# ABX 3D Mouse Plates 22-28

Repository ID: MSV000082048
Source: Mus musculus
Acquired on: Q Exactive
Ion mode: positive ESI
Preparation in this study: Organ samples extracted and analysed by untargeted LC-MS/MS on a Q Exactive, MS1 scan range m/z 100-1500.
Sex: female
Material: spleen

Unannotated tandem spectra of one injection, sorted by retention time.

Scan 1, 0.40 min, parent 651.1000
97.0285 ... 1; 112.0504 ... 44; 136.0621 ... 3; 152.0566 ... 100; 153.0417 ... 1; 162.0659 ... 6; 176.9946 ... 6; 190.0607 ... 1; 288.0374 ... 14; 289.0213 ... 4; 306.0472 ... 10; 500.0467 ... 4

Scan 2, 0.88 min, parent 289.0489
90.9766 ... 12; 174.0217 ... 10; 192.0332 ... 9; 220.9346 ... 6; 261.0539 ... 100; 262.0576 ... 6; 279.0630 ... 37

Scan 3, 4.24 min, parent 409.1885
51.0232 ... 4; 78.8808 ... 4; 80.9481 ... 5; 102.1285 ... 5; 117.1283 ... 4; 176.0345 ... 4; 209.0479 ... 32; 227.0588 ... 100; 228.0629 ... 8; 245.0688 ... 17; 370.1907 ... 4

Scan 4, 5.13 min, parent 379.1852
62.9823 ... 5; 77.9690 ... 6; 279.0960 ... 33; 361.1773 ... 44; 379.1845 ... 100

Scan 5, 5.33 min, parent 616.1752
67.0710 ... 4; 161.8621 ... 6; 177.9284 ... 5; 181.9182 ... 5; 337.3239 ... 8; 498.1492 ... 14; 557.1603 ... 60; 558.1684 ... 8; 616.1758 ... 100

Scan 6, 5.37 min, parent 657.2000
89.0196 ... 3; 244.1550 ... 2; 316.3742 ... 3; 379.1170 ... 2; 498.1496 ... 5; 557.1643 ... 36; 558.1627 ... 5; 616.1758 ... 100; 617.1796 ... 12

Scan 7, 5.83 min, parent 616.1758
145.9237 ... 2; 400.3758 ... 2; 498.1519 ... 16; 552.7089 ... 2; 557.1620 ... 47; 558.1688 ... 7; 616.1759 ... 100

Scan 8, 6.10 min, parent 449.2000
93.8582 ... 6; 93.8923 ... 6; 136.9313 ... 33; 154.9416 ... 51; 172.9526 ... 75; 176.9173 ... 6; 190.9622 ... 8; 210.9166 ... 7; 210.9679 ... 57; 228.9782 ... 44; 449.1967 ... 100

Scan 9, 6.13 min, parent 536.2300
61.0824 ... 3; 136.9310 ... 19; 154.9415 ... 27; 172.9522 ... 19; 192.9576 ... 4; 210.9669 ... 27; 228.9778 ... 25; 246.9899 ... 4; 379.0644 ... 4; 431.1877 ... 15; 432.1901 ... 3; 449.1971 ... 100; 450.1998 ... 5; 467.2105 ... 7; 506.2176 ... 40

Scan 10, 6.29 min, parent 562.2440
60.0811 ... 3; 86.0964 ... 12; 104.1071 ... 1; 124.9996 ... 5; 136.9309 ... 2; 154.9415 ... 4; 172.9520 ... 3; 184.0731 ... 100; 210.9674 ... 5; 228.9786 ... 3; 339.2196 ... 1; 457.2019 ... 9; 475.2122 ... 34; 476.2148 ... 3; 532.2324 ... 3

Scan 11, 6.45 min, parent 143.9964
56.9652 ... 2; 61.9281 ... 2; 62.9295 ... 12; 70.0129 ... 2; 79.0180 ... 17; 84.9597 ... 100; 88.0231 ... 8; 97.0074 ... 9; 101.9495 ... 2; 102.9704 ... 12; 103.9554 ... 9; 116.9718 ... 10; 120.0237 ... 11; 120.9645 ... 13; 120.9806 ... 2; 121.9660 ... 79; 122.0191 ... 98; 140.0294 ... 5

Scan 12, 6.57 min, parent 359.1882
56.9652 ... 12; 71.9521 ... 2; 110.9752 ... 3; 122.1572 ... 1; 128.9861 ... 5; 143.0006 ... 1; 183.0324 ... 2; 185.0109 ... 2; 189.0055 ... 2; 201.0435 ... 2; 203.0216 ... 1; 211.0645 ... 1; 225.0802 ... 2; 229.0528 ... 1; 247.0633 ... 6; 341.1782 ... 100; 342.1802 ... 9; 359.1891 ... 47

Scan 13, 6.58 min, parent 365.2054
62.9820 ... 13; 77.9688 ... 2; 116.9920 ... 1; 172.0466 ... 3; 225.0856 ... 3; 253.0805 ... 7; 347.1945 ... 9; 348.1988 ... 1; 365.2058 ... 100

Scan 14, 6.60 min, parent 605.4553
71.9162 ... 6; 136.9308 ... 8; 140.9457 ... 7; 154.9416 ... 11; 172.9525 ... 7; 208.9706 ... 8; 210.9685 ... 25; 228.9783 ... 15; 274.0864 ... 7; 459.2263 ... 7; 477.2280 ... 100; 478.2356 ... 8; 544.0643 ... 8

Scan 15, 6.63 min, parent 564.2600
136.9309 ... 13; 154.9417 ... 32; 172.9522 ... 36; 190.9630 ... 7; 192.9575 ... 3; 210.9677 ... 23; 223.9720 ... 2; 228.9791 ... 23; 246.9888 ... 2; 341.2357 ... 4; 421.2034 ... 4; 459.2185 ... 12; 477.2287 ... 100; 478.2320 ... 7; 492.7397 ... 2; 495.2386 ... 8; 518.2606 ... 2; 534.2505 ... 2

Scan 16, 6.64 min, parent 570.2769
93.1199 ... 3; 104.1070 ... 40; 112.9651 ... 3; 124.9374 ... 74; 142.9481 ... 37; 207.9755 ... 4; 230.9399 ... 4; 341.3044 ... 5; 452.1305 ... 4; 465.2348 ... 8; 483.2457 ... 100; 484.2500 ... 5; 553.8211 ... 4

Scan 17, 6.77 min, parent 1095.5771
52.9180 ... 5; 124.9373 ... 10; 253.1418 ... 8; 354.2212 ... 7; 458.4739 ... 8; 465.2337 ... 100; 483.2450 ... 74; 570.2819 ... 49; 941.8580 ... 8

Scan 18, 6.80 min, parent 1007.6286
57.0703 ... 4; 62.0605 ... 22; 71.0857 ... 5; 81.0697 ... 2; 85.1013 ... 3; 88.0395 ... 4; 95.0854 ... 2; 97.1012 ... 1; 106.0499 ... 4; 155.0105 ... 7; 198.0521 ... 1; 216.0627 ... 2; 310.3098 ... 7; 341.3050 ... 100; 342.3085 ... 7; 421.2702 ... 6; 464.3140 ... 15; 482.3236 ... 17

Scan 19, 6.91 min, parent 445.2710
81.0704 ... 6; 98.9840 ... 35; 155.0106 ... 84; 183.0416 ... 100

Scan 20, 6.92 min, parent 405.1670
83.0491 ... 26; 90.0012 ... 6; 133.0646 ... 100; 233.0966 ... 5; 233.1175 ... 38; 247.7580 ... 6; 250.9104 ... 6; 268.8661 ... 6; 337.6915 ... 6; 350.2274 ... 6; 405.1675 ... 34

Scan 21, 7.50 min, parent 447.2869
98.9841 ... 39; 155.0103 ... 87; 183.0415 ... 100; 186.9677 ... 15

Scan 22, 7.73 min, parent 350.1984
75.9916 ... 3; 189.1753 ... 3; 239.0816 ... 17; 251.0811 ... 100; 252.0863 ... 11; 303.8500 ... 3; 343.3212 ... 3; 350.1994 ... 4

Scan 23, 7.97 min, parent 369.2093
56.9653 ... 3; 69.0661 ... 3; 89.0500 ... 3; 110.9751 ... 3; 150.9066 ... 3; 208.0951 ... 3; 254.2081 ... 3; 369.2100 ... 100

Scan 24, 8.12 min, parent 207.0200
80.0107 ... 1; 81.0702 ... 1; 84.9458 ... 1; 84.9599 ... 2; 115.9639 ... 100; 116.9716 ... 2; 121.1007 ... 1; 133.9745 ... 27; 142.9749 ... 1; 148.0865 ... 2; 149.0590 ... 2; 156.9903 ... 2; 165.1135 ... 6; 165.9908 ... 5; 166.0982 ... 2; 184.0013 ... 11; 190.0973 ... 1

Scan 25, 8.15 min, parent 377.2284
57.0703 ... 100; 100.0755 ... 13; 156.1382 ... 85; 330.0392 ... 2

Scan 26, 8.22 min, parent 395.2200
116.9716 ... 38; 116.9843 ... 27; 131.0002 ... 16; 158.9951 ... 37; 167.0368 ... 20; 170.9944 ... 28; 173.0103 ... 70; 174.9897 ... 71; 177.0055 ... 40; 181.0519 ... 21; 185.0102 ... 20; 187.0259 ... 26; 189.0052 ... 70; 203.0211 ... 23; 313.1658 ... 37; 331.1770 ... 100; 349.1886 ... 56; 367.1995 ... 10

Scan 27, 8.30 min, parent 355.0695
61.0109 ... 23; 62.9900 ... 6; 73.0470 ... 48; 75.0263 ... 8; 77.0057 ... 15; 79.0213 ... 23; 91.0572 ... 100; 93.0368 ... 28; 95.0160 ... 40; 117.0732 ... 25; 129.8687 ... 6; 131.0887 ... 23; 140.9087 ... 4; 268.9778 ... 6; 285.0095 ... 52; 313.2916 ... 8; 331.3025 ... 19; 355.0671 ... 39

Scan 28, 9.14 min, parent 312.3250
73.0285 ... 12; 88.9116 ... 6; 129.9865 ... 6; 190.8371 ... 6; 234.0506 ... 7; 312.3252 ... 100

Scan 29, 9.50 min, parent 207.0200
72.9595 ... 2; 83.0604 ... 2; 114.8751 ... 2; 115.9639 ... 100; 116.0518 ... 2; 122.9241 ... 2; 124.0866 ... 2; 128.8306 ... 2; 133.9742 ... 30; 148.0864 ... 2; 158.0620 ... 2; 165.1011 ... 2; 165.1133 ... 10; 165.9909 ... 9; 166.0972 ... 2; 184.0013 ... 9

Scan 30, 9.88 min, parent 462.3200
126.0734 ... 4; 249.7992 ... 4; 251.0805 ... 30; 353.0220 ... 4; 363.2057 ... 100; 364.2091 ... 9; 462.3237 ... 31

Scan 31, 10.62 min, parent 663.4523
57.0703 ... 29; 91.0537 ... 1; 147.1165 ... 3; 251.0459 ... 3; 307.1078 ... 2; 327.0772 ... 36; 328.0802 ... 2; 383.1404 ... 52; 384.1438 ... 5; 439.2026 ... 74; 440.2058 ... 8; 495.2653 ... 100; 496.2683 ... 13; 551.3278 ... 34; 552.3306 ... 5; 607.3907 ... 13; 608.3967 ... 2; 663.4515 ... 1

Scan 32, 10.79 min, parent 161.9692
78.0761 ... 89; 82.0617 ... 79; 106.1326 ... 86; 116.9521 ... 100

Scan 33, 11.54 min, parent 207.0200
58.0655 ... 2; 115.9639 ... 100; 116.9717 ... 2; 133.9744 ... 25; 156.9906 ... 2; 165.1131 ... 3; 165.9908 ... 7; 184.0014 ... 14; 200.1500 ... 2

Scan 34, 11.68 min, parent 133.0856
59.9306 ... 9; 64.9276 ... 92; 89.0019 ... 62; 89.0596 ... 100; 98.0072 ... 29; 105.9535 ... 7; 117.9595 ... 12; 123.9641 ... 78

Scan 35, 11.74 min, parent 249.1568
58.0278 ... 4; 70.0658 ... 4; 80.9479 ... 8; 90.9764 ... 41; 124.0868 ... 16; 125.0900 ... 8; 208.9553 ... 4; 221.9213 ... 5; 249.1570 ... 100

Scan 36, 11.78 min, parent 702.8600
86.0964 ... 3; 90.9766 ... 51; 158.9640 ... 59; 184.0731 ... 30; 226.9513 ... 100; 294.9382 ... 4; 362.9258 ... 14; 430.9155 ... 2

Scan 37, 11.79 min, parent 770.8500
90.9766 ... 51; 158.9640 ... 56; 226.9513 ... 100; 227.9545 ... 1; 294.9375 ... 5; 362.9264 ... 13; 430.9135 ... 4

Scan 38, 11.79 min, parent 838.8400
90.9766 ... 38; 158.9639 ... 56; 226.9513 ... 100; 294.9384 ... 4; 362.9251 ... 17; 430.9131 ... 9; 451.8663 ... 1
